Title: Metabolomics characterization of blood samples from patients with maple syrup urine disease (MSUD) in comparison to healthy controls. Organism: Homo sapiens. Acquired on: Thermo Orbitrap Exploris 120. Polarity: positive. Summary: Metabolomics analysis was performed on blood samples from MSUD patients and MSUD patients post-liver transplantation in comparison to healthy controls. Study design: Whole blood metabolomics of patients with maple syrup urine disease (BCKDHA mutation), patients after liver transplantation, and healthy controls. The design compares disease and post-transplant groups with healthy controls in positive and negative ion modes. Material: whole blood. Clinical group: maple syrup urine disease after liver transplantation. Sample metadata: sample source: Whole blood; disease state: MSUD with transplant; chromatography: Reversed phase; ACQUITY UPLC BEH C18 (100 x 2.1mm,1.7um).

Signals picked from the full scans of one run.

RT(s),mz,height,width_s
102,291.1373,6.9e5,3
102,590.3088,6.5e5,6
102,251.1028,6.3e5,3
102,566.3090,5.6e5,6
102,182.0811,3.1e5,1
103,314.2325,7.4e5,2
103,615.1800,6.9e5,2
103,308.0699,5.7e5,3
103,404.2642,5.5e5,4
103,461.1260,5.3e5,4
103,556.1895,4.3e5,1
103,426.2485,4.2e5,7
103,199.1693,3.3e5,3
103,514.1788,9.0e5,2
103,183.1015,4.4e5,8
103,316.1577,4.3e5,4
103,392.2126,4.1e5,7
103,447.1779,3.9e5,2
103,463.3297,3.8e5,2
103,576.2937,9.7e5,6
103,255.0591,9.2e5,3
103,580.3251,7.8e5,5
103,550.3141,7.3e5,4
103,349.2009,7.3e5,9
103,209.1172,4.6e5,8
103,602.3106,4.3e5,4
103,225.1121,4.1e5,5
103,456.3321,4.1e5,4
103,216.5248,3.9e5,3
103,235.1329,3.6e5,7
103,457.2198,3.3e5,3
103,165.0910,3.2e5,5
103,449.1933,3.2e5,2
103,309.2272,3.2e5,3
103,190.0975,2.8e5,2
103,351.2164,1.7e6,10
103,433.2196,1.4e6,4
103,255.0564,1.4e6,3
103,578.3094,1.2e6,8
103,548.2621,1.1e6,6
